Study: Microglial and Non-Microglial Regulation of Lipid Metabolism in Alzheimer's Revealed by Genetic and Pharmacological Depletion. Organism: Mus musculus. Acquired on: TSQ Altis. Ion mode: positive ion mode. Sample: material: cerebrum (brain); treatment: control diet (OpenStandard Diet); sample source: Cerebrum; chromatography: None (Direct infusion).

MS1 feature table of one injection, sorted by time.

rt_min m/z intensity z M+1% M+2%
5.61 941.7 1.6e5 - - -
5.62 745.7 2.2e5 - - -
5.62 894.5 2.1e5 - - -
5.62 943.6 1.9e5 - - -
5.62 885.8 1.7e5 - - -
5.62 716.0 1.7e5 - - -
5.62 987.5 1.6e5 - - -
5.64 829.8 2.4e5 - - -
5.64 719.5 2.0e5 - - -
5.64 993.3 1.7e5 - - -
5.65 861.6 2.1e5 - - -
5.65 716.5 1.8e5 - - -
5.65 992.6 1.6e5 - - -
5.65 964.7 1.6e5 - - -
5.66 637.1 1.7e5 - - -
5.68 669.7 2.7e5 - - -
5.68 733.1 2.0e5 - - -
5.68 959.0 1.6e5 1 94 -
5.69 749.7 3.4e5 - - -
5.69 866.6 2.6e5 - - -
5.69 859.6 2.2e5 - - -
5.69 639.6 1.8e5 - - -
5.69 621.0 1.7e5 - - -
5.70 826.6 3.1e5 - - -
5.70 981.6 1.7e5 - - -
5.70 979.3 1.7e5 - - -
5.70 947.3 1.6e5 - - -
5.72 716.8 2.6e5 - - -
5.72 898.6 2.2e5 - - -
5.72 888.0 1.8e5 - - -
5.72 617.9 1.8e5 - - -
5.72 992.7 1.7e5 - - -
5.72 651.7 1.7e5 - - -
5.72 949.3 1.6e5 - - -
5.72 706.4 1.6e5 - - -
5.72 686.8 1.6e5 - - -
5.73 708.2 2.6e5 - - -
5.73 721.3 2.2e5 - - -
5.73 718.7 2.1e5 - - -
5.73 944.0 1.9e5 - - -
5.73 920.6 1.8e5 - - -
5.73 912.5 1.8e5 - - -
5.73 881.3 1.6e5 - - -
5.74 845.8 2.3e5 - - -
5.74 977.8 2.0e5 - - -
5.74 631.2 1.7e5 - - -
5.74 661.4 1.6e5 - - -
5.74 924.7 1.6e5 - - -
5.76 902.5 1.9e5 - - -
5.76 629.7 1.7e5 - - -
5.76 990.3 1.7e5 - - -
5.77 991.8 1.8e5 - - -
5.77 926.5 1.8e5 - - -
5.77 637.7 1.7e5 - - -
5.77 604.4 1.6e5 - - -
5.77 935.6 1.6e5 - - -
5.78 730.1 2.8e5 - - -
5.78 689.3 1.8e5 - - -
5.78 918.0 1.6e5 - - -
5.80 748.7 5.6e5 - - -
5.80 872.7 2.1e5 - - -
5.80 667.0 2.1e5 - - -
5.80 603.5 1.9e5 - - -
5.80 978.8 1.7e5 - - -
5.80 877.2 1.7e5 - - -
5.80 646.4 1.6e5 - - -
5.81 727.9 2.2e5 - - -
5.81 907.6 1.7e5 - - -
5.81 982.5 1.6e5 - - -
5.82 952.6 1.6e5 - - -
5.84 914.9 2.8e5 - - -
5.84 621.4 2.0e5 - - -
5.84 929.7 2.0e5 - - -
5.84 889.3 1.7e5 - - -
5.84 987.0 1.6e5 - - -
5.85 866.9 2.5e5 - - -
5.85 677.0 1.8e5 - - -
5.85 908.7 1.8e5 - - -
5.85 998.9 1.8e5 - - -
5.85 636.5 1.8e5 - - -
5.85 639.2 1.8e5 - - -
5.85 894.2 1.7e5 1 83 -
5.85 962.0 1.6e5 - - -
5.86 900.9 2.1e5 1 74 -
5.86 869.2 1.9e5 - - -
5.86 706.5 1.7e5 - - -
5.88 922.6 2.0e5 - - -
5.88 687.1 1.8e5 - - -
5.88 883.7 1.8e5 - - -
5.88 853.3 1.7e5 - - -
5.88 637.3 1.6e5 - - -
5.88 873.4 1.6e5 - - -
5.89 870.3 2.1e5 - - -
5.89 892.3 1.9e5 - - -
5.89 902.8 1.7e5 - - -
5.89 928.6 1.7e5 - - -
5.89 911.6 1.7e5 - - -
5.92 745.8 2.4e5 - - -
5.92 914.6 2.3e5 - - -
5.92 898.0 1.9e5 - - -
5.92 967.0 1.7e5 - - -
5.93 688.7 2.0e5 - - -
5.93 877.6 2.0e5 - - -
5.93 856.9 1.9e5 - - -
5.93 938.9 1.9e5 - - -
5.93 947.6 1.8e5 - - -
5.93 986.4 1.6e5 1 95 -
5.93 926.8 1.6e5 - - -
5.93 907.3 1.6e5 - - -
5.93 980.6 1.6e5 - - -
5.93 926.0 1.6e5 - - -
5.95 824.0 2.4e5 - - -
5.95 717.8 2.3e5 - - -
5.95 882.8 2.1e5 - - -
5.95 961.6 1.8e5 - - -
5.95 881.9 1.7e5 - - -
5.96 829.9 2.3e5 - - -
5.96 870.9 2.1e5 - - -
5.96 704.2 1.7e5 - - -
5.97 862.1 1.8e5 - - -
5.97 919.6 1.7e5 - - -
5.97 992.1 1.6e5 - - -
5.99 898.7 2.5e5 - - -
5.99 721.0 2.4e5 - - -
5.99 865.2 2.3e5 - - -
5.99 718.9 1.8e5 - - -
5.99 988.7 1.7e5 - - -
5.99 651.0 1.7e5 - - -
5.99 675.9 1.7e5 - - -
5.99 981.1 1.6e5 - - -
6.00 852.7 2.2e5 - - -
6.00 699.1 2.0e5 - - -
6.00 690.9 2.0e5 - - -
6.00 874.5 1.9e5 - - -
6.00 976.2 1.9e5 - - -
6.00 615.5 1.7e5 - - -
6.00 955.7 1.7e5 - - -
6.00 689.4 1.6e5 - - -
6.01 752.8 6.4e5 - - -
6.01 707.2 2.6e5 - - -
6.01 678.6 2.2e5 - - -
6.01 893.6 1.9e5 - - -
6.01 677.5 1.8e5 - - -
6.01 884.9 1.8e5 - - -
6.01 906.1 1.7e5 - - -
6.01 685.4 1.6e5 - - -
6.01 634.8 1.6e5 - - -
6.03 913.4 2.1e5 - - -
6.03 867.4 1.7e5 - - -
6.04 912.7 1.9e5 - - -
6.05 749.9 2.2e5 - - -
6.05 889.8 1.8e5 - - -
6.05 943.0 1.6e5 1 77 -
6.07 989.4 1.7e5 - - -
6.07 931.8 1.6e5 - - -
6.08 746.3 5.6e5 - - -
6.08 717.4 2.4e5 - - -
6.08 641.4 2.0e5 - - -
6.08 633.4 1.9e5 - - -
6.08 624.4 1.9e5 - - -
6.08 891.5 1.7e5 - - -
6.09 716.7 2.4e5 - - -
6.09 917.8 2.0e5 - - -
6.09 888.2 1.8e5 - - -
6.09 655.0 1.7e5 - - -
6.09 977.4 1.6e5 - - -
6.11 828.2 2.6e5 - - -
6.12 858.5 2.1e5 - - -
6.12 995.5 1.6e5 - - -
6.13 662.8 1.6e5 - - -
6.15 996.5 1.6e5 - - -
6.16 713.5 2.0e5 - - -
6.16 876.6 2.0e5 - - -
6.16 676.9 1.7e5 - - -
6.17 860.0 2.0e5 - - -
6.17 604.3 1.9e5 - - -
6.17 994.4 1.7e5 - - -
6.17 909.7 1.7e5 - - -
6.17 902.4 1.6e5 - - -
6.19 731.5 4.2e5 - - -
6.19 916.5 1.7e5 - - -
6.19 601.7 1.7e5 - - -
6.19 657.5 1.7e5 - - -
6.20 645.2 2.1e5 - - -
6.20 630.5 1.9e5 - - -
6.20 864.2 1.8e5 - - -
6.20 705.0 1.8e5 - - -
6.20 941.7 1.6e5 - - -
6.21 859.3 2.0e5 - - -
6.23 750.2 5.3e5 - - -
6.23 831.7 2.6e5 - - -
6.23 911.8 1.7e5 - - -
6.23 990.2 1.7e5 - - -
6.23 623.8 1.7e5 - - -
6.23 997.6 1.6e5 1 100 -
6.23 926.6 1.6e5 - - -
6.23 959.2 1.6e5 - - -
6.24 631.1 2.0e5 - - -
6.24 686.4 1.8e5 - - -
6.24 944.4 1.7e5 - - -
